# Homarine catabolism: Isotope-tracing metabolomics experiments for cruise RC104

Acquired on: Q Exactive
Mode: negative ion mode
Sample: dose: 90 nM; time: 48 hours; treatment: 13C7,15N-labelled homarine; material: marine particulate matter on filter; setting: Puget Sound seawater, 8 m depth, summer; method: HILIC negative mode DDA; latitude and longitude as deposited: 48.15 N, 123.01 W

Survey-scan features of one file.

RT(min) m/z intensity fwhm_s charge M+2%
0.06 61.987 4.6e6 16 - -
0.08 105.988 2.3e5 7 - -
0.10 61.000 1.4e5 6 - -
0.13 167.931 1.4e5 42 - -
0.13 85.998 1.3e5 27 - -
0.15 82.953 1.6e6 86 - -
0.17 84.950 6.1e5 83 - -
0.24 214.080 1.4e5 11 - -
0.47 214.081 1.3e5 18 - -
0.50 61.000 1.3e5 12 - -
0.53 61.995 1.5e6 5 - -
0.58 61.017 1.2e5 7 - -
0.73 107.035 2.1e5 14 - -
0.73 132.055 1.2e5 8 - -
0.77 61.987 1.5e6 48 - -
0.84 61.000 1.3e5 34 - -
0.86 214.080 1.3e5 14 - -
1.01 122.966 1.6e5 56 - -
1.04 214.081 1.3e5 10 - -
1.12 188.938 1.4e5 126 - -
1.14 80.010 1.2e5 70 - -
1.21 106.040 1.2e6 9 1 -
1.21 107.035 2.4e5 7 - -
1.21 61.001 1.2e5 12 - -
1.21 132.055 1.2e5 12 - -
1.23 61.995 1.6e6 6 - -
1.23 91.029 1.3e5 19 - -
1.23 228.931 1.3e5 124 - -
1.28 162.959 1.8e5 129 - -
1.38 351.044 1.2e5 19 - -
1.43 122.966 1.6e5 76 - -
1.47 61.987 1.1e6 25 - -
1.49 223.019 4.1e5 10 1 -
1.49 83.024 2.9e5 8 - -
1.51 61.000 1.2e5 22 - -
1.58 100.984 3.0e5 485 - -
1.60 157.122 2.5e5 15 1 -
1.67 83.024 2.5e5 13 1 -
1.69 143.107 2.5e5 17 1 -
1.69 214.081 1.1e5 9 - -
1.73 351.217 1.5e5 19 1 -
1.73 61.001 1.2e5 20 - -
1.83 107.035 2.5e5 6 - -
1.83 243.171 1.1e5 19 1 -
1.85 129.091 1.4e5 16 1 -
1.87 207.011 9.5e5 23 1 -
1.87 185.027 5.6e5 23 1 5
1.87 242.176 2.2e5 15 1 8
1.87 61.017 1.0e5 5 - -
1.89 214.081 1.1e5 12 - -
1.89 183.011 1.0e5 20 - -
1.91 61.000 1.3e5 12 - -
1.94 81.044 3.7e5 139 - -
1.96 214.080 1.2e5 12 - -
1.98 80.010 1.3e5 217 - -
2.03 171.102 1.1e5 28 - -
2.03 199.006 1.1e5 19 - -
2.07 229.155 1.1e5 19 - -
2.12 61.001 1.2e5 15 - -
2.14 115.075 2.1e6 12 1 -
2.14 171.011 3.1e5 18 1 4
2.18 214.080 1.2e5 11 - -
2.28 183.102 3.6e5 8 1 -
2.28 215.083 2.0e5 12 2 -
2.28 139.006 1.8e5 15 - -
2.30 91.021 4.1e5 17 - -
2.30 193.086 2.0e5 8 1 -
2.30 297.170 1.3e5 11 1 -
2.30 181.086 1.2e5 8 - -
2.30 131.070 1.1e5 12 - -
2.32 61.017 1.2e5 5 - -
2.34 155.070 4.1e5 8 1 -
2.39 233.102 1.9e6 4 1 5
2.39 61.987 1.1e6 7 - -
2.39 101.059 1.0e6 4 1 -
2.39 201.124 3.3e5 5 1 -
2.39 141.054 1.9e5 6 - -
2.39 261.134 1.4e5 5 - -
2.39 159.102 1.1e5 6 - -
2.41 61.995 1.5e6 6 - -
2.41 157.086 3.3e5 7 1 -
2.41 209.045 2.3e5 6 - -
2.41 265.129 1.3e5 4 - -
2.43 132.055 1.4e5 5 - -
2.48 214.081 1.1e5 15 - -
2.54 121.028 1.3e5 37 - -
2.59 61.987 1.0e6 25 - -
2.64 188.938 1.4e5 147 - -
2.64 61.001 1.3e5 28 - -
2.64 214.080 1.1e5 13 - -
2.66 106.040 8.4e5 13 - -
2.70 96.959 2.8e5 64 - -
2.70 107.035 2.5e5 12 - -
2.74 61.017 1.2e5 9 - -
2.81 62.996 1.5e6 5 - -
2.83 228.931 1.1e5 139 - -
2.85 113.023 1.4e5 34 - -
2.87 61.995 1.5e6 5 - -
2.87 125.034 2.1e5 35 - -
2.87 61.017 1.5e5 5 - -
2.94 61.987 7.8e5 9 - -
2.94 162.959 1.4e5 148 - -
2.94 214.080 1.4e5 27 - -
2.96 61.995 1.5e6 6 - -
2.98 107.035 2.0e5 7 - -
3.03 62.996 1.5e6 14 - -
3.05 124.990 3.9e5 38 1 -
3.07 61.987 7.7e5 5 - -
3.16 214.081 1.4e5 12 - -
3.18 82.040 1.1e5 11 - -
3.23 61.987 8.4e5 24 - -
3.25 75.007 1.8e5 362 - -
3.34 106.040 1.4e6 8 1 -
3.34 107.035 3.0e5 9 - -
3.34 132.055 1.8e5 5 - -
3.34 91.029 1.5e5 9 - -
3.51 62.996 1.9e6 62 - -
3.53 61.995 1.9e6 69 - -
3.53 214.081 1.4e5 31 - -
3.56 186.113 1.0e5 29 - -
3.58 87.044 1.4e5 67 - -
3.62 61.000 1.4e5 13 - -
3.65 233.066 4.5e5 33 - -
3.67 93.044 1.1e5 27 - -
3.73 137.034 3.6e5 27 1 -
3.73 116.927 2.5e5 77 - -
3.82 61.987 8.8e5 7 - -
3.82 61.000 1.6e5 52 - -
3.92 61.987 8.1e5 12 - -
3.94 110.974 2.0e5 27 - -
3.99 122.023 2.4e5 26 - -
3.99 143.070 1.8e5 34 - -
3.99 122.966 1.1e5 9 - -
4.08 61.001 1.1e5 5 - -
4.12 214.080 1.8e5 25 - -
4.14 61.995 2.1e6 4 - -
4.21 61.995 2.1e6 68 - -
4.21 61.987 1.1e6 9 - -
4.23 62.996 2.0e6 165 - -
4.30 106.040 1.5e6 5 1 -
4.30 61.987 1.1e6 10 - -
4.30 83.024 3.4e5 16 - -
4.30 107.035 2.7e5 5 - -
4.30 132.055 1.6e5 5 - -
4.30 91.029 1.6e5 5 - -
4.30 61.115 1.1e5 20 - -
4.36 214.080 1.8e5 9 - -
4.38 87.007 1.7e5 27 - -
4.40 106.040 1.1e6 5 - -
4.40 109.039 2.0e5 6 - -
4.40 107.035 1.6e5 5 - -
4.40 91.029 1.3e5 5 - -
4.40 82.040 1.1e5 5 - -
4.40 61.017 1.1e5 5 - -
4.47 61.017 1.4e5 4 - -
4.51 76.969 1.5e5 200 - -
4.53 61.001 1.3e5 18 - -
4.57 61.987 9.5e5 6 - -
4.68 61.987 9.1e5 9 - -
4.72 107.035 1.6e5 9 - -
4.80 95.979 1.4e5 435 - -
4.82 122.966 1.1e5 54 - -
4.86 214.081 1.2e5 9 - -
4.88 126.904 6.9e5 15 - -
4.95 106.040 7.6e5 7 1 -
4.95 107.035 1.8e5 6 - -
5.04 214.080 1.1e5 9 - -
5.04 61.115 1.1e5 10 - -
5.05 61.017 1.6e5 6 - -
5.08 61.987 1.3e7 48 1 1
5.08 209.948 8.7e5 37 1 14
5.08 106.040 8.5e5 12 1 -
5.08 107.035 1.6e5 12 - -
5.10 146.965 7.1e5 63 - -
5.15 214.080 1.2e5 11 - -
5.17 134.046 1.2e6 42 1 5
5.19 61.017 1.5e5 6 - -
5.19 82.040 1.1e5 12 - -
5.21 61.000 1.4e5 17 - -
5.23 96.976 1.0e5 212 - -
5.25 214.080 1.2e5 29 - -
5.45 61.001 1.3e5 6 - -
5.49 61.995 1.8e6 53 - -
5.51 61.000 1.1e5 5 - -
5.53 214.081 1.3e5 31 - -
5.55 61.017 1.3e5 14 - -
5.58 76.969 1.4e5 115 - -
5.88 106.040 1.1e6 4 1 -
5.88 107.035 1.8e5 10 - -
5.88 91.029 1.1e5 10 - -
6.02 91.039 2.0e5 27 1 -
6.11 136.039 2.8e5 25 - -
6.13 61.995 1.7e6 5 - -
6.13 144.060 4.6e5 25 - -
6.15 143.056 1.3e5 25 - -
6.15 61.017 1.0e5 13 - -
6.17 172.006 1.7e5 27 - -
6.22 61.000 1.4e5 11 - -
6.26 164.071 3.2e5 38 1 -
6.29 111.019 5.9e5 30 - -
